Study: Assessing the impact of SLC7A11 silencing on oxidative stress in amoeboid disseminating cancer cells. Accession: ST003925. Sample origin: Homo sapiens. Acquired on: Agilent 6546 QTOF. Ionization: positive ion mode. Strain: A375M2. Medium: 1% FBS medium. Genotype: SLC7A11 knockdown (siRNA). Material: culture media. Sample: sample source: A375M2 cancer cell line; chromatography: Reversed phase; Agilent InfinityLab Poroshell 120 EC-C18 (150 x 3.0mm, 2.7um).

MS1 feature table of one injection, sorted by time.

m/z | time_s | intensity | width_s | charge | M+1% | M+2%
111.007 | 255 | 9.1e3 | 6 | - | - | -
109.051 | 255 | 8.7e3 | 7 | - | - | -
124.990 | 255 | 7.9e3 | 8 | - | - | -
1071.044 | 255 | 7.7e3 | 4 | - | - | -
901.000 | 255 | 7.5e3 | 6 | - | - | -
105.036 | 255 | 7.1e3 | 5 | - | - | -
866.986 | 255 | 7.0e3 | 5 | - | - | -
888.970 | 255 | 6.9e3 | 5 | - | - | -
460.959 | 255 | 6.9e3 | 6 | - | - | -
1065.025 | 255 | 6.8e3 | 4 | - | - | -
318.995 | 255 | 5.6e3 | 4 | - | - | -
1102.975 | 255 | 5.4e3 | 4 | - | - | -
107.072 | 256 | 3.6e4 | 7 | 1 | 10 | -
552.047 | 256 | 3.1e4 | 4 | - | - | -
245.148 | 256 | 1.9e4 | 9 | 1 | 17 | -
315.209 | 256 | 1.6e4 | 8 | - | - | -
680.978 | 256 | 1.6e4 | 7 | - | - | -
466.972 | 256 | 1.3e4 | 7 | - | - | -
158.128 | 256 | 1.3e4 | 8 | - | - | -
284.006 | 256 | 1.3e4 | 4 | - | - | -
574.030 | 256 | 1.0e4 | 4 | - | - | -
110.034 | 256 | 1.0e4 | 4 | - | - | -
153.101 | 256 | 9.9e3 | 16 | - | - | -
431.059 | 256 | 7.5e3 | 6 | - | - | -
230.989 | 256 | 7.5e3 | 4 | - | - | -
509.072 | 256 | 7.3e3 | 4 | - | - | -
916.968 | 256 | 6.2e3 | 6 | - | - | -
702.960 | 256 | 6.2e3 | 7 | - | - | -
1115.008 | 256 | 5.8e3 | 5 | - | - | -
708.975 | 256 | 5.8e3 | 7 | - | - | -
473.086 | 257 | 3.3e4 | 4 | 1 | 36 | 18
241.153 | 257 | 3.3e4 | 12 | 1 | 15 | -
344.044 | 257 | 2.6e4 | 5 | 1 | 24 | -
382.003 | 257 | 1.8e4 | 5 | - | - | -
511.045 | 257 | 1.6e4 | 4 | - | - | -
618.105 | 257 | 1.1e4 | 3 | - | - | -
304.184 | 257 | 1.1e4 | 5 | - | - | -
446.087 | 257 | 9.3e3 | 4 | - | - | -
413.048 | 257 | 9.1e3 | 4 | - | - | -
536.153 | 257 | 9.0e3 | 6 | - | - | -
256.011 | 257 | 8.9e3 | 4 | - | - | -
530.137 | 257 | 7.4e3 | 8 | - | - | -
375.994 | 257 | 7.3e3 | 4 | - | - | -
317.046 | 257 | 7.2e3 | 6 | - | - | -
228.017 | 257 | 5.7e3 | 6 | - | - | -
366.026 | 257 | 5.5e3 | 6 | - | - | -
313.148 | 257 | 5.5e3 | 6 | - | - | -
494.968 | 257 | 5.5e3 | 9 | - | - | -
533.027 | 258 | 8.8e3 | 5 | - | - | -
115.086 | 258 | 6.1e3 | 11 | - | - | -
410.001 | 258 | 5.6e3 | 5 | - | - | -
116.070 | 259 | 2.6e4 | 9 | - | - | -
112.086 | 259 | 1.5e4 | 10 | - | - | -
254.159 | 259 | 1.4e4 | 10 | - | - | -
273.050 | 259 | 1.0e4 | 8 | - | - | -
239.149 | 259 | 9.0e3 | 12 | - | - | -
301.030 | 259 | 7.6e3 | 7 | - | - | -
223.105 | 259 | 6.5e3 | 11 | - | - | -
121.028 | 259 | 6.4e3 | 6 | - | - | -
558.135 | 259 | 6.2e3 | 5 | - | - | -
131.128 | 259 | 5.6e3 | 9 | - | - | -
251.032 | 260 | 3.9e4 | 8 | 1 | 12 | -
174.110 | 260 | 2.9e4 | 10 | - | - | -
539.144 | 260 | 2.6e4 | 7 | 1 | 35 | 23
189.049 | 260 | 2.4e4 | 9 | 1 | 19 | -
235.055 | 260 | 2.1e4 | 9 | 1 | 26 | 24
442.051 | 260 | 1.7e4 | 7 | 1 | 26 | -
224.101 | 260 | 1.6e4 | 11 | 1 | 19 | -
282.154 | 260 | 1.6e4 | 9 | - | - | -
432.084 | 260 | 1.4e4 | 7 | 1 | 29 | 27
459.012 | 260 | 1.4e4 | 9 | - | - | -
114.102 | 260 | 1.4e4 | 10 | - | - | -
213.543 | 260 | 1.3e4 | 6 | - | - | -
199.070 | 260 | 1.1e4 | 16 | - | - | -
464.027 | 260 | 1.1e4 | 8 | - | - | -
295.031 | 260 | 1.0e4 | 9 | - | - | -
621.304 | 260 | 9.9e3 | 7 | 1 | 33 | -
240.132 | 260 | 9.5e3 | 11 | - | - | -
300.455 | 260 | 8.1e3 | 8 | - | - | -
430.073 | 260 | 7.7e3 | 7 | - | - | -
473.000 | 260 | 7.6e3 | 10 | - | - | -
153.065 | 260 | 7.4e3 | 7 | - | - | -
300.475 | 260 | 6.4e3 | 8 | - | - | -
305.120 | 260 | 6.1e3 | 10 | - | - | -
281.060 | 261 | 2.7e4 | 8 | 1 | 24 | 16
470.043 | 261 | 2.5e4 | 8 | 1 | 22 | -
599.322 | 261 | 2.1e4 | 8 | 1 | 33 | -
142.085 | 261 | 1.9e4 | 10 | 1 | 13 | -
313.010 | 261 | 1.8e4 | 8 | 1 | 19 | 17
167.080 | 261 | 1.8e4 | 10 | - | - | -
169.132 | 261 | 1.7e4 | 11 | - | - | -
467.154 | 261 | 1.3e4 | 9 | - | - | -
110.059 | 261 | 1.1e4 | 10 | - | - | -
253.065 | 261 | 9.4e3 | 9 | - | - | -
237.143 | 261 | 9.2e3 | 10 | - | - | -
300.413 | 261 | 8.8e3 | 8 | - | - | -
303.042 | 261 | 8.7e3 | 10 | - | - | -
300.435 | 261 | 8.7e3 | 9 | - | - | -
495.152 | 261 | 8.6e3 | 6 | - | - | -
205.027 | 261 | 8.4e3 | 7 | - | - | -
418.057 | 261 | 8.4e3 | 9 | - | - | -
106.013 | 261 | 8.1e3 | 12 | - | - | -
489.134 | 261 | 7.9e3 | 6 | - | - | -
155.973 | 261 | 7.5e3 | 12 | - | - | -
454.066 | 261 | 6.9e3 | 8 | - | - | -
577.095 | 261 | 6.3e3 | 6 | - | - | -
289.049 | 261 | 6.1e3 | 7 | - | - | -
300.495 | 261 | 5.8e3 | 6 | - | - | -
100.075 | 261 | 5.7e3 | 14 | - | - | -
722.108 | 261 | 5.6e3 | 5 | - | - | -
476.060 | 262 | 2.4e4 | 8 | 1 | 24 | -
213.122 | 262 | 2.0e4 | 11 | - | - | -
327.065 | 262 | 2.0e4 | 11 | 1 | 28 | -
621.066 | 262 | 1.8e4 | 7 | 1 | 34 | -
251.068 | 262 | 1.4e4 | 8 | - | - | -
304.136 | 262 | 1.2e4 | 20 | 1 | 23 | -
343.959 | 262 | 9.3e3 | 11 | - | - | -
599.085 | 262 | 9.3e3 | 8 | - | - | -
267.005 | 262 | 8.2e3 | 8 | - | - | -
618.177 | 262 | 7.3e3 | 7 | - | - | -
772.089 | 262 | 7.0e3 | 7 | 1 | 38 | -
605.089 | 262 | 6.7e3 | 10 | - | - | -
319.033 | 262 | 6.7e3 | 10 | - | - | -
121.998 | 262 | 5.6e3 | 12 | - | - | -
124.023 | 263 | 1.3e4 | 13 | - | - | -
267.143 | 263 | 1.2e4 | 46 | - | - | -
156.092 | 263 | 1.2e4 | 10 | - | - | -
627.082 | 263 | 9.9e3 | 8 | 1 | 42 | -
384.044 | 263 | 7.7e3 | 9 | - | - | -
352.097 | 264 | 3.0e4 | 6 | 1 | 27 | 17
541.079 | 264 | 2.3e4 | 6 | 1 | 23 | -
396.073 | 264 | 2.2e4 | 6 | 1 | 19 | -
173.091 | 264 | 2.0e4 | 8 | - | - | -
374.079 | 264 | 1.7e4 | 7 | 1 | 25 | -
127.086 | 264 | 1.4e4 | 11 | - | - | -
692.102 | 264 | 1.4e4 | 6 | 1 | 33 | -
535.063 | 264 | 1.2e4 | 7 | - | - | -
481.138 | 264 | 1.1e4 | 6 | - | - | -
343.043 | 264 | 1.1e4 | 11 | - | - | -
519.091 | 264 | 9.8e3 | 7 | 1 | 27 | -
384.048 | 264 | 7.0e3 | 7 | - | - | -
676.125 | 264 | 6.7e3 | 7 | - | - | -
168.999 | 264 | 6.7e3 | 11 | - | - | -
664.105 | 264 | 6.1e3 | 6 | - | - | -
525.102 | 264 | 5.9e3 | 6 | - | - | -
406.028 | 264 | 5.6e3 | 8 | - | - | -
843.126 | 264 | 5.5e3 | 7 | - | - | -
590.120 | 264 | 5.4e3 | 6 | - | - | -
159.076 | 264 | 5.4e3 | 9 | - | - | -
214.001 | 265 | 1.9e4 | 9 | - | - | -
547.096 | 265 | 1.5e4 | 6 | 1 | 32 | -
100.038 | 265 | 1.5e4 | 8 | - | - | -
258.027 | 265 | 1.3e4 | 7 | 1 | 23 | -
127.050 | 265 | 1.1e4 | 9 | - | - | -
401.006 | 265 | 1.1e4 | 8 | - | - | -
618.132 | 265 | 9.8e3 | 6 | - | - | -
763.138 | 265 | 9.5e3 | 5 | - | - | -
538.190 | 265 | 9.0e3 | 7 | - | - | -
387.068 | 265 | 7.9e3 | 8 | - | - | -
166.016 | 265 | 7.8e3 | 8 | - | - | -
417.242 | 265 | 7.2e3 | 12 | - | - | -
757.121 | 265 | 7.2e3 | 5 | - | - | -
303.553 | 265 | 5.7e3 | 5 | - | - | -
461.093 | 266 | 2.4e4 | 6 | 1 | 23 | -
414.995 | 266 | 1.5e4 | 7 | - | - | -
423.133 | 266 | 1.5e4 | 6 | 1 | 25 | -
612.116 | 266 | 1.4e4 | 6 | 1 | 29 | -
227.032 | 266 | 1.3e4 | 9 | - | - | -
198.023 | 266 | 1.2e4 | 8 | - | - | -
467.110 | 266 | 1.2e4 | 5 | 1 | 22 | -
606.097 | 266 | 9.3e3 | 7 | 1 | 35 | -
677.132 | 266 | 8.1e3 | 6 | - | - | -
436.976 | 266 | 6.8e3 | 9 | - | - | -
445.115 | 266 | 6.8e3 | 6 | 1 | 36 | -
170.029 | 266 | 6.5e3 | 8 | - | - | -
269.060 | 267 | 7.3e3 | 7 | - | - | -
152.018 | 267 | 6.5e3 | 9 | - | - | -
419.094 | 267 | 5.8e3 | 6 | - | - | -
677.144 | 267 | 5.7e3 | 6 | - | - | -
420.105 | 268 | 1.1e4 | 10 | 1 | 29 | -
280.008 | 268 | 7.4e3 | 10 | - | - | -
351.045 | 269 | 7.8e3 | 8 | - | - | -
349.068 | 269 | 5.5e3 | 14 | - | - | -
171.112 | 271 | 1.6e4 | 10 | 1 | 16 | -
129.101 | 271 | 1.0e4 | 9 | - | - | -
262.114 | 271 | 5.5e3 | 10 | - | - | -
122.069 | 272 | 2.1e4 | 57 | - | - | -
338.120 | 272 | 9.0e3 | 9 | - | - | -
135.002 | 274 | 1.8e4 | 19 | 1 | 13 | -
302.890 | 276 | 5.9e3 | 22 | - | - | -
126.127 | 277 | 8.8e3 | 26 | - | - | -
200.928 | 277 | 5.5e3 | 80 | - | - | -
316.122 | 278 | 7.1e3 | 21 | - | - | -
614.295 | 279 | 7.9e3 | 16 | 1 | 34 | -
582.269 | 279 | 7.4e3 | 16 | 1 | 34 | -
144.047 | 281 | 9.3e3 | 20 | - | - | -
600.279 | 282 | 1.0e4 | 19 | - | - | -
246.933 | 282 | 6.9e3 | 27 | - | - | -
203.051 | 283 | 3.8e4 | 26 | - | - | -
312.103 | 284 | 2.0e4 | 33 | - | - | -
275.070 | 284 | 6.7e3 | 7 | - | - | -
276.063 | 285 | 6.3e3 | 31 | - | - | -
394.979 | 285 | 5.7e3 | 23 | - | - | -
348.911 | 285 | 5.6e3 | 56 | - | - | -
482.952 | 292 | 8.8e3 | 29 | 1 | 19 | -
922.001 | 292 | 6.0e3 | 30 | - | - | -
167.091 | 292 | 6.0e3 | 15 | - | - | -
205.065 | 295 | 1.4e4 | 23 | - | - | -
250.054 | 296 | 6.2e3 | 26 | - | - | -
113.007 | 297 | 1.1e4 | 18 | - | - | -
218.938 | 298 | 1.3e4 | 82 | - | - | -
262.127 | 298 | 1.0e4 | 6 | - | - | -
329.063 | 298 | 8.8e3 | 16 | - | - | -
132.065 | 298 | 5.9e3 | 19 | - | - | -
182.089 | 299 | 3.5e4 | 20 | - | - | -
220.027 | 299 | 3.3e4 | 26 | 1 | 14 | -
310.058 | 299 | 3.1e4 | 16 | 1 | 16 | -
260.195 | 299 | 2.0e4 | 16 | 1 | 18 | -
631.188 | 299 | 1.2e4 | 17 | 1 | 37 | -
429.028 | 299 | 1.0e4 | 18 | - | - | -
101.038 | 299 | 9.9e3 | 18 | - | - | -
402.102 | 299 | 9.9e3 | 19 | - | - | -
521.112 | 299 | 7.2e3 | 8 | - | - | -
294.080 | 299 | 6.7e3 | 14 | - | - | -
280.125 | 299 | 5.9e3 | 6 | - | - | -
281.122 | 300 | 3.6e4 | 9 | 1 | 17 | -
108.080 | 300 | 3.0e4 | 22 | - | - | -
157.096 | 300 | 2.8e4 | 24 | 1 | 11 | -
235.117 | 300 | 2.1e4 | 9 | - | - | -
450.115 | 300 | 2.0e4 | 19 | 1 | 24 | -
582.172 | 300 | 2.0e4 | 15 | 1 | 35 | -
385.132 | 300 | 1.9e4 | 19 | 1 | 24 | -
213.085 | 300 | 1.8e4 | 21 | - | - | -
420.105 | 300 | 1.6e4 | 19 | 1 | 25 | -
167.080 | 300 | 1.4e4 | 18 | - | - | -
423.081 | 300 | 1.3e4 | 13 | 1 | 23 | -
173.011 | 300 | 1.0e4 | 10 | - | - | -
116.070 | 300 | 9.9e3 | 5 | - | - | -
488.969 | 300 | 9.2e3 | 18 | - | - | -
499.131 | 300 | 9.0e3 | 17 | 1 | 33 | -
404.127 | 300 | 8.7e3 | 13 | - | - | -
174.990 | 300 | 8.5e3 | 12 | - | - | -
240.998 | 300 | 8.5e3 | 12 | - | - | -
300.176 | 300 | 8.0e3 | 4 | - | - | -
100.075 | 300 | 7.7e3 | 7 | - | - | -
434.138 | 300 | 7.6e3 | 11 | 1 | 35 | -
109.071 | 300 | 6.0e3 | 23 | - | - | -
252.142 | 300 | 5.8e3 | 12 | - | - | -
358.042 | 300 | 5.5e3 | 19 | - | - | -
620.967 | 300 | 5.5e3 | 24 | - | - | -
185.100 | 301 | 3.2e4 | 32 | 1 | 16 | 16
128.070 | 301 | 3.2e4 | 28 | - | - | -
219.016 | 301 | 2.2e4 | 10 | - | - | -
466.987 | 301 | 2.1e4 | 14 | 1 | 17 | -
286.174 | 301 | 2.0e4 | 6 | - | - | -
220.035 | 301 | 1.6e4 | 28 | 1 | 14 | -
266.032 | 301 | 9.5e3 | 29 | - | - | -
566.194 | 301 | 9.5e3 | 13 | 1 | 48 | 33
664.024 | 301 | 7.4e3 | 19 | - | - | -
115.086 | 301 | 6.3e3 | 11 | - | - | -
451.011 | 301 | 5.8e3 | 12 | - | - | -
429.098 | 301 | 5.8e3 | 24 | - | - | -
473.002 | 301 | 5.7e3 | 14 | - | - | -
563.074 | 301 | 5.6e3 | 18 | - | - | -
227.101 | 301 | 5.4e3 | 18 | - | - | -
621.024 | 301 | 5.4e3 | 16 | - | - | -
401.099 | 302 | 3.9e4 | 19 | - | - | -
100.990 | 302 | 2.3e4 | 13 | - | - | -
280.088 | 302 | 2.1e4 | 30 | 1 | 14 | -
137.086 | 302 | 1.9e4 | 23 | - | - | -
363.153 | 302 | 1.2e4 | 20 | 1 | 31 | -
332.039 | 302 | 1.2e4 | 14 | - | - | -
313.148 | 302 | 1.1e4 | 13 | 1 | 28 | -
290.121 | 302 | 1.0e4 | 11 | - | - | -
332.190 | 302 | 9.9e3 | 23 | - | - | -
206.011 | 302 | 9.5e3 | 28 | - | - | -
439.953 | 302 | 9.2e3 | 36 | - | - | -
231.106 | 302 | 9.1e3 | 15 | - | - | -
472.097 | 302 | 8.9e3 | 21 | 1 | 35 | -
604.152 | 302 | 6.8e3 | 14 | 1 | 36 | -
352.160 | 302 | 6.7e3 | 9 | - | - | -
106.064 | 302 | 6.3e3 | 24 | - | - | -
344.057 | 302 | 6.1e3 | 15 | - | - | -
102.045 | 302 | 5.7e3 | 20 | - | - | -
316.062 | 302 | 5.5e3 | 13 | - | - | -
386.124 | 302 | 5.4e3 | 15 | - | - | -
112.050 | 303 | 3.0e4 | 19 | - | - | -
417.971 | 303 | 2.5e4 | 27 | 1 | 15 | -
143.080 | 303 | 2.1e4 | 30 | 1 | 12 | -
135.067 | 303 | 1.7e4 | 24 | - | - | -
401.994 | 303 | 6.6e3 | 31 | 1 | 37 | 41
290.959 | 303 | 6.0e3 | 12 | - | - | -
139.085 | 303 | 5.7e3 | 17 | - | - | -
615.008 | 303 | 5.5e3 | 26 | - | - | -
150.055 | 304 | 3.0e4 | 19 | 1 | 10 | -
599.042 | 304 | 1.0e4 | 14 | - | - | -
396.993 | 304 | 8.2e3 | 29 | - | - | -
122.059 | 304 | 8.0e3 | 16 | - | - | -
139.023 | 304 | 7.2e3 | 11 | - | - | -
112.038 | 304 | 6.0e3 | 26 | - | - | -
330.200 | 305 | 1.5e4 | 23 | 1 | 27 | -
380.012 | 305 | 1.3e4 | 23 | - | - | -
304.948 | 305 | 1.2e4 | 40 | - | - | -
577.062 | 305 | 1.0e4 | 18 | 1 | 27 | -
382.002 | 305 | 6.2e3 | 22 | - | - | -
326.929 | 306 | 8.5e3 | 47 | - | - | -
396.887 | 306 | 6.8e3 | 13 | - | - | -
593.932 | 307 | 6.9e3 | 29 | - | - | -
288.970 | 307 | 6.2e3 | 25 | - | - | -
204.121 | 308 | 2.4e4 | 9 | - | - | -
433.937 | 308 | 9.9e3 | 35 | - | - | -
571.952 | 308 | 7.8e3 | 25 | - | - | -
258.107 | 309 | 8.5e3 | 19 | - | - | -
316.122 | 309 | 8.0e3 | 15 | - | - | -
326.917 | 309 | 5.4e3 | 37 | - | - | -
342.894 | 310 | 1.4e4 | 58 | - | - | -
254.148 | 310 | 1.1e4 | 14 | - | - | -
112.075 | 310 | 5.6e3 | 16 | - | - | -
181.096 | 311 | 3.1e4 | 13 | - | - | -
130.085 | 311 | 3.0e4 | 13 | - | - | -
147.111 | 311 | 8.1e3 | 13 | - | - | -
227.137 | 311 | 6.3e3 | 13 | - | - | -
153.065 | 311 | 5.6e3 | 13 | - | - | -
199.070 | 312 | 7.5e3 | 27 | - | - | -
486.068 | 313 | 1.6e4 | 12 | 1 | 21 | -
295.143 | 314 | 8.2e3 | 13 | - | - | -
662.032 | 314 | 6.9e3 | 11 | - | - | -
363.967 | 315 | 8.8e3 | 10 | - | - | -
104.052 | 316 | 3.0e4 | 9 | - | - | -
102.054 | 316 | 1.9e4 | 10 | - | - | -
105.000 | 317 | 5.9e3 | 13 | - | - | -
117.930 | 324 | 8.3e3 | 37 | - | - | -
102.925 | 325 | 2.0e4 | 45 | - | - | -
123.061 | 326 | 2.7e4 | 13 | - | - | -
140.949 | 327 | 7.4e3 | 42 | - | - | -
376.891 | 329 | 8.4e3 | 47 | - | - | -
198.939 | 332 | 1.7e4 | 47 | - | - | -
127.086 | 333 | 6.7e3 | 26 | - | - | -
428.827 | 334 | 2.2e4 | 46 | - | - | -
237.083 | 334 | 1.9e4 | 30 | 1 | 12 | -
218.888 | 334 | 9.8e3 | 46 | - | - | -
450.809 | 334 | 8.3e3 | 47 | - | - | -
604.789 | 334 | 7.1e3 | 44 | - | - | -
116.940 | 336 | 1.9e4 | 45 | - | - | -
126.935 | 336 | 1.0e4 | 37 | - | - | -
396.894 | 336 | 9.5e3 | 42 | - | - | -
626.769 | 336 | 6.0e3 | 42 | - | - | -
215.101 | 337 | 1.2e4 | 27 | 1 | 16 | -
374.902 | 337 | 1.1e4 | 59 | - | - | -
566.842 | 337 | 1.1e4 | 81 | - | - | -
922.003 | 337 | 9.3e3 | 67 | - | - | -
230.889 | 337 | 7.3e3 | 49 | - | - | -
394.851 | 337 | 6.2e3 | 38 | - | - | -
398.873 | 337 | 5.9e3 | 71 | - | - | -
246.933 | 338 | 7.2e3 | 48 | - | - | -
239.966 | 338 | 6.0e3 | 39 | - | - | -
236.898 | 339 | 3.4e4 | 50 | - | - | -
180.929 | 339 | 1.2e4 | 42 | - | - | -
196.916 | 339 | 9.6e3 | 54 | - | - | -
330.927 | 339 | 6.1e3 | 24 | - | - | -
176.970 | 341 | 3.3e4 | 41 | - | - | -
264.897 | 341 | 6.3e3 | 39 | - | - | -
298.868 | 342 | 7.6e3 | 43 | - | - | -
352.908 | 343 | 6.9e3 | 32 | - | - | -
368.873 | 343 | 5.5e3 | 25 | - | - | -
258.880 | 344 | 7.3e3 | 41 | - | - | -
252.864 | 344 | 5.8e3 | 44 | - | - | -
632.786 | 349 | 1.0e4 | 39 | - | - | -
372.869 | 349 | 6.6e3 | 55 | - | - | -
352.015 | 350 | 1.1e4 | 20 | - | - | -
389.974 | 351 | 1.2e4 | 30 | - | - | -
587.917 | 351 | 5.9e3 | 16 | - | - | -
412.861 | 352 | 3.4e4 | 69 | - | - | -
543.954 | 353 | 1.0e4 | 21 | 1 | 17 | -
654.768 | 353 | 7.6e3 | 27 | - | - | -
676.750 | 353 | 6.3e3 | 37 | - | - | -
462.841 | 353 | 5.9e3 | 27 | - | - | -
367.992 | 354 | 2.9e4 | 25 | - | - | -
456.825 | 354 | 1.4e4 | 43 | - | - | -
383.959 | 354 | 1.0e4 | 26 | - | - | -
285.176 | 354 | 8.9e3 | 16 | - | - | -
521.065 | 354 | 5.5e3 | 16 | - | - | -
242.915 | 355 | 2.7e4 | 41 | - | - | -
176.064 | 355 | 2.1e4 | 23 | - | - | -
434.843 | 355 | 1.7e4 | 46 | - | - | -
610.804 | 355 | 1.1e4 | 44 | - | - | -
170.056 | 355 | 8.9e3 | 18 | - | - | -
323.123 | 355 | 7.4e3 | 14 | - | - | -
301.141 | 356 | 2.1e4 | 14 | 1 | 17 | -
285.164 | 356 | 9.1e3 | 14 | - | - | -
374.915 | 356 | 8.3e3 | 61 | - | - | -
565.935 | 356 | 7.2e3 | 21 | - | - | -
521.972 | 356 | 5.9e3 | 39 | - | - | -
308.063 | 356 | 5.7e3 | 33 | - | - | -
202.923 | 357 | 1.8e4 | 69 | - | - | -
216.053 | 357 | 1.6e4 | 22 | 1 | 16 | -
499.085 | 357 | 1.4e4 | 14 | 1 | 19 | -
330.033 | 357 | 1.2e4 | 39 | - | - | -
432.235 | 357 | 1.2e4 | 11 | 1 | 21 | -
170.048 | 357 | 1.1e4 | 32 | - | - | -
